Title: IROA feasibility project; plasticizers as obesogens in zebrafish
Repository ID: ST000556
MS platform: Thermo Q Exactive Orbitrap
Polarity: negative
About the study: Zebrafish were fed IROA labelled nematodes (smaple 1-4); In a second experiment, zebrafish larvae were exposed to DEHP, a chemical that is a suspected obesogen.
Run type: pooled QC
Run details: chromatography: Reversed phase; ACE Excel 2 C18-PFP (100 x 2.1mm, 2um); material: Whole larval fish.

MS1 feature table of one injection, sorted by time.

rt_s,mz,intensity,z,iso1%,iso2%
402,187.014,6.4e4,-,-,-
402,186.077,5.8e4,1,9,-
402,147.066,1.2e5,1,4,-
404,89.024,1.7e5,-,-,-
404,92.025,1.1e5,-,-,-
404,159.066,6.1e4,-,-,-
404,98.024,1.2e5,-,-,-
404,144.066,2.1e5,1,8,-
404,327.094,7.0e4,1,13,-
404,112.004,5.8e4,-,-,-
404,225.088,1.0e5,1,11,-
405,89.024,1.7e5,-,-,-
405,143.071,1.6e5,1,6,-
405,99.019,9.2e4,-,-,-
405,365.135,7.1e4,1,22,-
405,315.084,5.7e4,-,-,-
405,296.124,6.2e4,1,17,-
406,227.997,3.6e5,1,11,5
406,233.013,2.4e5,1,9,4
406,329.088,7.0e4,-,-,-
406,99.019,9.2e4,-,-,-
407,212.020,9.8e4,1,12,-
407,168.030,5.5e4,-,-,-
408,131.071,2.8e5,1,7,-
408,243.084,5.7e4,-,-,-
409,284.088,8.3e4,1,13,-
410,218.997,1.3e5,1,9,-
410,187.108,8.6e4,1,11,-
410,287.008,1.7e5,1,12,-
410,215.009,8.5e4,1,10,21
410,293.025,8.0e4,-,-,-
410,129.031,6.9e4,-,-,-
411,218.049,1.0e5,-,-,-
411,231.135,7.6e4,1,7,-
411,239.103,7.2e4,1,15,-
412,298.000,1.1e5,1,10,-
412,150.055,5.7e4,-,-,-
412,129.019,7.3e4,-,-,-
412,99.019,1.0e5,-,-,-
413,216.981,1.6e5,1,9,-
413,206.046,9.4e4,1,15,-
414,219.077,8.0e4,-,-,-
414,131.071,2.1e5,1,8,-
415,211.083,1.7e5,1,8,-
415,86.024,5.5e4,-,-,-
415,95.025,5.4e4,-,-,-
415,195.052,1.8e5,1,8,-
415,92.007,6.7e4,-,-,-
415,269.064,1.7e5,1,11,3
416,107.025,9.1e4,-,-,-
416,175.097,1.2e5,1,11,-
416,79.956,6.7e4,-,-,-
416,176.039,1.1e5,-,-,-
416,274.003,3.0e5,1,11,3
417,240.979,3.1e5,1,7,5
417,93.034,2.6e5,1,7,-
417,284.969,1.4e5,-,-,-
417,79.956,8.6e4,-,-,-
417,123.020,7.4e4,-,-,-
417,368.972,2.8e5,1,14,8
417,230.950,6.4e4,-,-,-
417,153.030,6.2e4,-,-,-
417,302.949,1.3e5,1,14,-
417,308.966,7.4e4,1,7,-
417,127.015,5.3e4,-,-,-
417,229.119,2.5e5,1,12,-
417,175.061,7.1e4,-,-,-
418,211.059,6.5e4,-,-,-
418,258.007,5.3e4,-,-,-
419,141.030,1.8e5,-,-,-
419,309.110,8.0e4,1,19,-
419,137.036,7.9e4,-,-,-
419,156.067,7.7e4,1,10,-
419,226.069,5.5e4,-,-,-
420,356.100,1.2e5,1,17,-
421,161.082,6.4e4,-,-,-
422,235.020,7.3e4,-,-,-
422,229.155,7.2e4,1,13,-
422,232.976,7.0e4,-,-,-
422,167.032,3.2e5,1,5,-
422,255.044,1.6e5,1,11,3
422,213.038,1.2e5,-,-,-
422,229.002,1.1e5,1,8,-
424,261.007,5.0e4,-,-,-
424,92.007,7.0e4,-,-,-
424,149.048,5.7e4,-,-,-
424,269.064,2.0e5,1,11,6
425,96.969,2.4e5,-,-,-
425,99.019,9.1e4,-,-,-
425,292.086,8.4e4,1,17,-
425,108.020,6.9e4,-,-,-
425,113.035,1.5e5,-,-,-
425,111.020,1.1e5,-,-,-
425,233.013,7.6e4,1,10,-
426,161.082,9.7e4,1,10,-
426,226.069,7.7e4,-,-,-
426,116.071,5.3e4,-,-,-
426,227.104,6.0e4,-,-,-
427,92.007,6.9e4,-,-,-
428,209.009,6.1e4,-,-,-
428,321.058,5.1e4,-,-,-
428,116.035,8.1e4,-,-,-
428,126.056,9.3e4,1,5,-
428,237.053,6.7e4,1,13,32
428,337.052,5.8e4,-,-,-
428,269.064,3.3e5,1,11,-
428,331.034,6.4e4,1,15,-
429,92.025,1.0e5,-,-,-
429,89.024,1.7e5,-,-,-
430,216.981,2.3e5,1,9,5
430,397.221,5.7e4,-,-,-
430,175.097,8.7e4,1,5,-
430,259.129,8.5e4,1,13,-
430,171.066,6.8e4,-,-,-
431,227.997,1.4e5,1,10,-
432,194.046,4.4e5,-,-,-
432,253.119,8.2e4,1,9,-
433,260.024,3.4e5,1,9,4
433,199.061,5.0e4,-,-,-
434,157.051,2.3e5,1,7,-
434,151.051,1.0e5,1,10,-
434,219.088,8.0e4,1,5,-
434,285.047,6.1e4,-,-,-
435,167.038,5.1e4,-,-,-
436,190.054,4.2e5,1,9,6
436,247.119,9.7e4,1,15,-
437,203.997,2.9e5,1,7,4
437,92.007,7.5e4,-,-,-
437,262.986,9.8e4,1,12,-
437,99.019,7.7e4,-,-,-
438,265.030,8.9e4,-,-,-
438,131.071,2.7e5,-,-,-
438,186.077,1.0e5,1,12,-
438,187.014,9.8e4,1,4,34
438,257.061,7.4e4,1,15,-
438,113.061,6.8e4,-,-,-
438,245.103,5.8e4,-,-,-
438,259.013,1.8e5,-,-,-
438,281.101,9.6e4,1,14,-
438,246.992,7.3e4,-,-,-
438,99.045,1.2e5,-,-,-
438,115.076,6.1e4,-,-,-
438,143.035,5.0e4,-,-,-
439,127.040,2.3e5,1,8,-
439,247.119,8.0e4,1,13,-
439,257.100,5.0e4,-,-,-
439,143.071,1.4e5,1,9,-
440,125.061,1.6e5,1,7,-
440,89.991,1.2e5,-,-,-
441,259.129,4.5e5,1,12,-
441,281.112,5.3e4,-,-,-
441,187.061,1.7e5,1,8,-
442,200.038,5.7e4,1,11,-
442,92.007,6.9e4,-,-,-
442,123.902,6.7e4,-,-,-
442,242.013,5.1e4,-,-,-
442,257.100,6.2e4,-,-,-
442,92.025,8.1e4,-,-,-
443,180.054,6.3e4,-,-,-
443,247.045,3.1e5,1,8,-
443,381.104,3.1e5,1,18,1
443,215.092,1.6e5,1,10,-
443,276.956,1.3e5,1,8,73
443,230.997,9.9e4,1,11,-
443,421.042,7.7e4,1,20,47
443,237.016,7.1e4,-,-,-
443,247.029,6.2e4,-,-,-
443,225.062,6.0e4,-,-,-
443,315.031,5.6e4,-,-,-
443,309.015,5.3e4,-,-,-
443,264.034,6.2e4,-,-,-
444,124.040,3.2e5,1,7,-
444,271.076,6.0e4,1,21,-
444,136.051,8.0e4,1,9,-
445,247.119,5.2e4,-,-,-
445,92.007,6.8e4,-,-,-
445,262.034,6.7e4,1,14,-
446,87.008,9.0e4,-,-,-
446,110.025,5.2e4,-,-,-
446,370.077,1.8e5,1,18,-
447,151.040,1.0e5,-,-,-
447,146.939,8.0e4,-,-,-
447,92.007,6.9e4,-,-,-
447,246.992,2.3e5,1,8,5
447,283.080,1.2e5,1,12,-
447,216.981,8.4e4,-,-,-
447,248.960,5.2e4,-,-,-
448,201.077,1.2e5,1,9,-
448,179.046,8.3e4,1,8,-
448,92.025,6.6e4,-,-,-
448,204.030,6.0e4,-,-,-
448,172.097,8.9e4,1,10,-
448,157.051,7.9e4,-,-,-
448,267.134,7.7e4,1,15,-
448,257.065,3.9e5,1,10,2
448,113.024,3.9e5,1,7,-
448,319.033,7.7e4,1,12,-
448,385.091,6.3e4,1,19,-
448,239.009,6.2e4,-,-,-
448,325.052,5.3e4,-,-,-
